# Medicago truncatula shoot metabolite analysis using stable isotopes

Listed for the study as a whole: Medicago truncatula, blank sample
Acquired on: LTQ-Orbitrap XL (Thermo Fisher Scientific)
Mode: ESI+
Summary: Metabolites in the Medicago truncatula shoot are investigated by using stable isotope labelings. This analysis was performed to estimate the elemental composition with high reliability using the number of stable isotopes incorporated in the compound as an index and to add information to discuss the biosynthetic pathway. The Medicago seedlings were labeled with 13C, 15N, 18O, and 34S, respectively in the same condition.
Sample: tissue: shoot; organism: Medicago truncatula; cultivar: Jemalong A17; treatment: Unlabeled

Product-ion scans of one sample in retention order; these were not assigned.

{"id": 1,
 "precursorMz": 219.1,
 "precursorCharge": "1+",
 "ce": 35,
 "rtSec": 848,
 "msms": [[72.1, 70], [74.0, 650], [102.0, 333], [118.2, 161], [120.1, 1000], [134.0, 127], [135.2, 129], [158.1, 724], [159.1, 217], [173.0, 395], [175.1, 115], [176.1, 76], [177.1, 74], [178.0, 218], [179.0, 80], [191.0, 134], [195.8, 81], [198.2, 75], [201.1, 387], [202.2, 820], [207.1, 58], [209.9, 71]]}

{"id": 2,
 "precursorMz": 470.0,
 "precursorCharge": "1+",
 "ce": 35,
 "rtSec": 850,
 "msms": [[291.0, 34], [308.0, 1000], [451.4, 46], [452.2, 104]]}

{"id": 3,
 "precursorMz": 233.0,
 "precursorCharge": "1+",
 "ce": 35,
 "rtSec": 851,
 "msms": [[153.1, 38], [174.2, 85], [177.0, 45], [187.1, 46], [191.9, 1000], [195.0, 56], [209.9, 331], [215.2, 101], [216.2, 112], [217.9, 158], [223.9, 35]]}

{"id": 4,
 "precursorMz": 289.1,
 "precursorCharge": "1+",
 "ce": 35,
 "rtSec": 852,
 "msms": [[127.1, 86], [145.0, 49], [167.2, 48], [171.2, 142], [185.1, 147], [203.0, 66], [221.0, 57], [229.2, 74], [243.2, 110], [244.4, 75], [245.2, 80], [246.2, 38], [247.1, 41], [248.1, 55], [260.4, 55], [261.3, 56], [270.3, 761], [271.2, 1000], [272.3, 79], [274.4, 35], [279.5, 44], [280.2, 67]]}

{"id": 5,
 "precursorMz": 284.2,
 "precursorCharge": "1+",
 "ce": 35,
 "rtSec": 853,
 "msms": [[135.2, 111], [177.0, 395], [197.0, 119], [212.3, 74], [224.1, 81], [228.3, 84], [238.1, 144], [239.2, 392], [240.2, 91], [241.2, 179], [242.1, 114], [248.4, 160], [249.2, 112], [254.3, 120], [255.3, 228], [261.1, 113], [266.2, 941], [267.1, 1000], [269.2, 186], [270.1, 85], [274.7, 101], [284.3, 80]]}

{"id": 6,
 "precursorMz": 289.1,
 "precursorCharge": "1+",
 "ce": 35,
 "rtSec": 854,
 "msms": [[127.1, 91], [167.2, 50], [171.2, 158], [185.1, 130], [187.0, 46], [213.0, 48], [223.3, 51], [229.2, 94], [231.2, 76], [243.2, 100], [244.5, 49], [246.3, 62], [247.2, 50], [258.5, 44], [260.3, 48], [261.4, 58], [270.2, 859], [271.3, 1000], [272.2, 87], [273.2, 49], [274.4, 100], [280.0, 81]]}

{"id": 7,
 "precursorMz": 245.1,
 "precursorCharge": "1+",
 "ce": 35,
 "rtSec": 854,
 "msms": [[113.1, 61], [169.1, 60], [171.3, 79], [175.4, 54], [184.6, 66], [185.2, 187], [189.2, 137], [193.5, 343], [197.2, 58], [199.2, 102], [200.0, 93], [203.2, 126], [207.5, 60], [209.2, 54], [214.5, 191], [215.2, 107], [224.8, 107], [227.1, 1000], [228.2, 558], [230.4, 70], [236.4, 66], [245.0, 93]]}

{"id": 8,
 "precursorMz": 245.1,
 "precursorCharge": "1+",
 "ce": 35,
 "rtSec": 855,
 "msms": [[74.0, 107], [134.0, 137], [183.4, 114], [185.2, 182], [192.9, 397], [199.2, 119], [200.2, 198], [201.2, 129], [202.1, 112], [203.2, 102], [205.0, 161], [208.9, 106], [212.1, 137], [213.4, 387], [214.2, 1000], [216.2, 155], [222.0, 126], [226.3, 739], [227.1, 642], [228.1, 486], [230.4, 115], [232.8, 122]]}

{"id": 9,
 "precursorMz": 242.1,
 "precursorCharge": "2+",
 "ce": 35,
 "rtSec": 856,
 "msms": [[161.1, 31], [182.1, 32], [191.1, 328], [203.2, 62], [212.1, 1000], [221.1, 49]]}

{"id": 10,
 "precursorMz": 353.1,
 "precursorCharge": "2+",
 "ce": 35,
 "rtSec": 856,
 "msms": [[242.3, 1000]]}

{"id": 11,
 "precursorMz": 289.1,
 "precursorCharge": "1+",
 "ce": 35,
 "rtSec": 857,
 "msms": [[122.0, 110], [127.1, 93], [167.3, 59], [168.0, 55], [171.2, 182], [175.2, 70], [185.1, 114], [187.1, 56], [221.2, 80], [225.1, 52], [229.2, 141], [243.0, 85], [245.3, 63], [247.2, 67], [253.3, 108], [259.2, 65], [261.3, 80], [270.4, 1000], [271.2, 964], [272.2, 129], [273.3, 73], [289.4, 62]]}

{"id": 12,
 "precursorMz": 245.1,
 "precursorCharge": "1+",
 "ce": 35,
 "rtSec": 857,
 "msms": [[134.2, 40], [163.2, 32], [168.1, 52], [175.4, 53], [182.4, 52], [183.2, 45], [185.1, 90], [193.1, 353], [194.1, 73], [194.9, 46], [198.1, 172], [199.1, 102], [205.2, 52], [211.2, 33], [213.9, 1000], [214.8, 131], [216.2, 129], [224.6, 55], [226.0, 95], [227.1, 405], [228.1, 259], [236.0, 55]]}

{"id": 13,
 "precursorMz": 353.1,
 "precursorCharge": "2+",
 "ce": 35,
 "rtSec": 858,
 "msms": [[242.2, 1000]]}

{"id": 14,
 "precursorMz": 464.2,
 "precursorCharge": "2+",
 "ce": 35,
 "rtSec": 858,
 "msms": [[242.1, 97], [353.0, 1000]]}

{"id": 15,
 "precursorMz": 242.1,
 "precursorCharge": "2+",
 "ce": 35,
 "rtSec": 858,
 "msms": [[182.1, 32], [191.1, 280], [203.1, 63], [212.2, 1000], [221.1, 55]]}

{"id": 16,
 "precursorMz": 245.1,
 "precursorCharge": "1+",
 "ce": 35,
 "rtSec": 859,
 "msms": [[171.2, 112], [183.4, 110], [184.3, 185], [185.2, 203], [186.3, 161], [192.7, 169], [193.4, 399], [198.2, 201], [199.2, 119], [201.2, 156], [203.1, 132], [204.2, 123], [212.3, 184], [213.5, 634], [214.1, 1000], [214.8, 250], [216.1, 166], [226.4, 391], [227.2, 661], [228.2, 538], [229.2, 127], [235.6, 205]]}

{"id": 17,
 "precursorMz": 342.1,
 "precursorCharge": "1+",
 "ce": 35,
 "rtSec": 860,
 "msms": [[180.1, 1000]]}

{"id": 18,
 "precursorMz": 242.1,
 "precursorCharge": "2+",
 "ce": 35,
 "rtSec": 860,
 "msms": [[182.0, 40], [191.1, 322], [203.1, 62], [212.1, 1000], [221.2, 54]]}

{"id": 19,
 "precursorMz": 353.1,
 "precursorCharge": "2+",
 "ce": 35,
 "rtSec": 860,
 "msms": [[242.3, 1000]]}

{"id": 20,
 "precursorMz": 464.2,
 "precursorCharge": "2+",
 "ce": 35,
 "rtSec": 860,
 "msms": [[171.2, 64], [242.2, 97], [353.2, 1000]]}

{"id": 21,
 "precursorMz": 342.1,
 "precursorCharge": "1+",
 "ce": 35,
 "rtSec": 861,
 "msms": [[180.1, 1000], [181.2, 35]]}

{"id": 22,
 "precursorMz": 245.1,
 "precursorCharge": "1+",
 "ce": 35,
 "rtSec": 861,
 "msms": [[113.1, 134], [116.2, 77], [147.1, 72], [158.2, 73], [163.6, 112], [175.2, 122], [185.1, 222], [186.2, 68], [189.1, 58], [199.1, 156], [199.9, 87], [201.1, 99], [202.6, 60], [203.3, 81], [214.8, 304], [223.9, 134], [227.1, 1000], [228.1, 404], [230.3, 90], [231.1, 63], [235.8, 292], [245.2, 68]]}

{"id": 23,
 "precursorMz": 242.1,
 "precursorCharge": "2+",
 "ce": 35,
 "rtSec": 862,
 "msms": [[182.0, 33], [191.1, 324], [203.1, 71], [212.1, 1000], [221.0, 63]]}

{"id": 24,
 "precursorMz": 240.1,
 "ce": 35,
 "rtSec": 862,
 "msms": [[163.1, 50], [183.2, 37], [194.2, 141], [195.1, 335], [198.3, 42], [199.1, 41], [212.2, 31], [222.2, 302], [222.9, 1000], [231.1, 74], [231.7, 31]]}

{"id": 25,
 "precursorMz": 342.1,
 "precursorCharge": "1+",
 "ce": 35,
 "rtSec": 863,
 "msms": [[180.2, 1000]]}

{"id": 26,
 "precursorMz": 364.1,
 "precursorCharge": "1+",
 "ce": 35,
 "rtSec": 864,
 "msms": [[202.1, 1000]]}

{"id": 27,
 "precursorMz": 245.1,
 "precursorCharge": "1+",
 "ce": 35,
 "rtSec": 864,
 "msms": [[113.1, 52], [161.2, 143], [175.1, 58], [182.2, 50], [183.1, 71], [185.1, 110], [199.1, 258], [200.2, 84], [201.2, 82], [202.2, 102], [203.3, 166], [204.2, 54], [214.7, 131], [217.1, 92], [222.3, 77], [223.3, 61], [224.4, 50], [227.1, 1000], [228.2, 228], [230.3, 97], [231.3, 104], [235.9, 433]]}

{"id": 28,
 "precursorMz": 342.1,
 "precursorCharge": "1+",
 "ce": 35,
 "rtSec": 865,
 "msms": [[180.1, 1000], [181.1, 36]]}

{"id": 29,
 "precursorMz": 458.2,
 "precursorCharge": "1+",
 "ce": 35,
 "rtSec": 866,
 "msms": [[182.0, 39], [241.1, 71], [259.1, 438], [302.2, 50], [319.1, 139], [337.2, 105], [440.2, 1000]]}

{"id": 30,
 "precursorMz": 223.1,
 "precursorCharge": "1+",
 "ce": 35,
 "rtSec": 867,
 "msms": [[145.1, 170], [147.1, 37], [149.2, 49], [161.1, 30], [163.0, 1000], [167.1, 41], [177.2, 93], [178.4, 34], [179.2, 45], [181.3, 55], [182.1, 250], [187.4, 33], [195.1, 131], [199.8, 48], [202.4, 31], [205.1, 342], [206.2, 130], [207.1, 186], [208.2, 83], [209.1, 55], [213.8, 39]]}

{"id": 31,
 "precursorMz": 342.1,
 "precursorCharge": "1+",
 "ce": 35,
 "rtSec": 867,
 "msms": [[180.1, 1000], [181.1, 41]]}

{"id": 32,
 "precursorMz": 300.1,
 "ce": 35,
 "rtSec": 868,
 "msms": [[120.1, 140], [121.1, 173], [138.1, 1000], [144.0, 34], [162.2, 159], [180.2, 48], [204.1, 75], [246.2, 364], [264.1, 77], [282.1, 494], [283.0, 83]]}

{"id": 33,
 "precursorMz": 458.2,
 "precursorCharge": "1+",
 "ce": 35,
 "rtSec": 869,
 "msms": [[136.1, 47], [182.1, 42], [241.2, 45], [259.1, 401], [296.1, 37], [302.2, 38], [319.1, 251], [337.0, 287], [440.2, 1000]]}

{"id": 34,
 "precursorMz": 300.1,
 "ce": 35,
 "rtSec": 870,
 "msms": [[120.0, 133], [121.1, 249], [138.1, 1000], [144.0, 39], [162.0, 145], [180.1, 54], [204.1, 79], [246.2, 338], [264.0, 82], [282.1, 479], [282.9, 96]]}

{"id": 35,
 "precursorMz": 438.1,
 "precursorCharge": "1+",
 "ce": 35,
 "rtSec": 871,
 "msms": [[144.0, 101], [306.2, 1000], [392.0, 76]]}

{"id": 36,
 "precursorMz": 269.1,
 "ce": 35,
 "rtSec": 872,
 "msms": [[153.1, 1000], [233.1, 57], [251.1, 166], [252.1, 34]]}

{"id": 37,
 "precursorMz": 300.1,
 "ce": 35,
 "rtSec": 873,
 "msms": [[94.0, 31], [120.0, 125], [121.1, 110], [138.1, 1000], [144.1, 33], [162.0, 136], [180.2, 53], [204.2, 55], [246.1, 333], [264.1, 72], [281.4, 46], [282.1, 376], [282.8, 65]]}

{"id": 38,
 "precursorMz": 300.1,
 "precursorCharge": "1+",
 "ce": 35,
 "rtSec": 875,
 "msms": [[120.1, 99], [121.1, 43], [138.0, 1000], [162.1, 140], [180.1, 37], [204.1, 55], [246.1, 318], [264.1, 75], [281.6, 54], [282.2, 377]]}

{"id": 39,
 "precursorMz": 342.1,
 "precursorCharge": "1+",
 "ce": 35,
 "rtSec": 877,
 "msms": [[180.1, 208], [203.1, 43], [289.1, 33], [306.5, 49], [307.2, 265], [324.3, 271], [325.1, 1000]]}

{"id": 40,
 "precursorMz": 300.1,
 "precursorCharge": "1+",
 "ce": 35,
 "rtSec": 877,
 "msms": [[120.0, 117], [138.1, 1000], [144.0, 47], [162.0, 159], [180.2, 46], [204.2, 71], [225.2, 32], [246.3, 411], [254.1, 35], [255.2, 33], [256.2, 31], [264.1, 62], [282.1, 482], [290.9, 32]]}

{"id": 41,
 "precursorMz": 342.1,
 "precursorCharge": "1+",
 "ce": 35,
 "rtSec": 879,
 "msms": [[180.2, 102], [307.0, 270], [324.8, 1000]]}

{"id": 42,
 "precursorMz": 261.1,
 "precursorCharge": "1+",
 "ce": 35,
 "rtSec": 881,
 "msms": [[172.1, 512], [215.2, 205], [244.0, 1000]]}

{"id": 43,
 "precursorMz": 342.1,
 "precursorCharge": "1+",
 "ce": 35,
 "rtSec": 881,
 "msms": [[180.2, 155], [289.0, 50], [296.2, 34], [297.2, 49], [306.4, 41], [307.1, 272], [324.3, 236], [325.0, 1000]]}

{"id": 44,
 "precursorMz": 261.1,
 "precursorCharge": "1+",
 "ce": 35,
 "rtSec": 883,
 "msms": [[172.0, 495], [215.2, 199], [243.9, 1000]]}

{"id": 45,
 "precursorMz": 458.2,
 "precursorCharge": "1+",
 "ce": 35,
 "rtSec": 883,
 "msms": [[136.2, 90], [182.1, 34], [195.1, 33], [241.1, 144], [259.1, 906], [301.2, 80], [302.2, 150], [319.1, 473], [320.1, 105], [337.2, 126], [440.2, 1000], [441.1, 63]]}

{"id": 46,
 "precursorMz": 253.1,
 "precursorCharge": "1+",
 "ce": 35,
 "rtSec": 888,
 "msms": [[91.0, 59], [106.1, 69], [112.1, 532], [120.0, 301], [128.1, 41], [150.2, 826], [175.2, 38], [192.2, 110], [193.1, 461], [194.1, 116], [195.2, 40], [209.1, 78], [210.2, 52], [211.3, 77], [212.1, 39], [217.3, 46], [223.2, 45], [224.3, 50], [225.3, 43], [235.2, 1000], [236.2, 635], [243.9, 87]]}

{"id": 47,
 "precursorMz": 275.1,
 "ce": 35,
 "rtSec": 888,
 "msms": [[131.0, 157], [145.1, 207], [157.0, 159], [186.6, 289], [196.2, 193], [197.2, 219], [215.2, 158], [229.1, 283], [230.4, 147], [231.0, 987], [233.0, 153], [234.1, 136], [243.2, 148], [246.3, 159], [247.2, 322], [248.8, 152], [257.2, 1000], [258.2, 214], [259.2, 179], [260.2, 155], [261.2, 248], [266.1, 361]]}

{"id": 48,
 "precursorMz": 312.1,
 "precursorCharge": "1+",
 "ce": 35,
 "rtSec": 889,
 "msms": [[231.2, 40], [249.0, 1000], [294.2, 62], [294.8, 200]]}

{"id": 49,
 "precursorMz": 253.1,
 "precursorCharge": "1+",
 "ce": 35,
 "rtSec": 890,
 "msms": [[91.1, 41], [112.0, 694], [120.0, 83], [128.2, 57], [149.2, 51], [150.1, 1000], [175.1, 44], [192.2, 157], [193.1, 503], [194.1, 111], [207.1, 35], [209.3, 109], [210.3, 50], [211.3, 92], [217.0, 33], [224.3, 40], [225.3, 55], [229.9, 35], [235.1, 708], [236.2, 829], [237.2, 37], [244.0, 39]]}

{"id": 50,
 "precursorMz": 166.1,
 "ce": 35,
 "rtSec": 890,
 "msms": [[120.0, 1000], [149.0, 160]]}

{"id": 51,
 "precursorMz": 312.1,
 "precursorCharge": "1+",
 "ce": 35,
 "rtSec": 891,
 "msms": [[231.1, 43], [249.0, 1000], [293.2, 95], [294.2, 56], [294.8, 186]]}

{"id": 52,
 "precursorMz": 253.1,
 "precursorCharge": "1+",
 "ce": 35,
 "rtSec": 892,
 "msms": [[91.0, 111], [112.0, 640], [120.1, 46], [128.2, 60], [149.2, 54], [150.1, 1000], [175.1, 67], [192.1, 163], [193.1, 506], [194.1, 82], [195.2, 41], [209.2, 105], [210.2, 48], [211.1, 62], [224.3, 48], [225.2, 69], [235.2, 567], [236.1, 745]]}

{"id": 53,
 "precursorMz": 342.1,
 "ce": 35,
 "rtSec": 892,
 "msms": [[135.1, 60], [289.1, 105], [296.5, 46], [297.2, 115], [306.9, 831], [324.8, 1000]]}

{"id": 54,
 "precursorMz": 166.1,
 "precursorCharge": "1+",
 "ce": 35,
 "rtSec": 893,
 "msms": [[120.1, 1000], [149.1, 350]]}

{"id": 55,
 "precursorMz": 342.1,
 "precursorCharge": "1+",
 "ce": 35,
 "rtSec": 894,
 "msms": [[289.2, 109], [297.1, 63], [306.9, 864], [324.9, 1000]]}

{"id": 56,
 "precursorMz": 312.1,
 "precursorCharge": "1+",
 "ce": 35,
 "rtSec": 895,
 "msms": [[231.2, 38], [249.0, 1000], [294.1, 61], [294.8, 213]]}

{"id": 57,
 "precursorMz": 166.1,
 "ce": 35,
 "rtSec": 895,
 "msms": [[120.1, 1000], [149.0, 397]]}

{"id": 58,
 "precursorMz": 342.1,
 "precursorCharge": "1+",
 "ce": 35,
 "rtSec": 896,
 "msms": [[179.1, 45], [289.1, 90], [306.4, 95], [307.0, 663], [324.8, 1000]]}

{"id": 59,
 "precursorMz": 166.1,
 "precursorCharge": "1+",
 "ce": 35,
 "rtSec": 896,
 "msms": [[120.1, 1000], [149.1, 311]]}

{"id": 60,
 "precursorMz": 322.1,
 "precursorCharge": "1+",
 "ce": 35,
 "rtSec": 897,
 "msms": [[143.0, 106], [269.0, 41], [287.0, 137], [304.9, 1000]]}

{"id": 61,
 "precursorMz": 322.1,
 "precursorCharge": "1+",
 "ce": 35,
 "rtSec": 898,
 "msms": [[125.1, 34], [143.0, 134], [250.9, 46], [268.9, 41], [287.0, 106], [303.2, 32], [304.9, 1000], [306.0, 45]]}

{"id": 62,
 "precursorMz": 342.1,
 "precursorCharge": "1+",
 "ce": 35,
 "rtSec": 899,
 "msms": [[179.2, 62], [289.1, 83], [296.1, 31], [297.2, 52], [307.0, 633], [324.9, 1000], [333.1, 36]]}

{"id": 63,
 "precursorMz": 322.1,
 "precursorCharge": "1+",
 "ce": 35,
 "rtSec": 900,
 "msms": [[143.0, 107], [217.2, 31], [251.0, 43], [269.0, 43], [287.0, 111], [303.2, 37], [304.9, 1000]]}
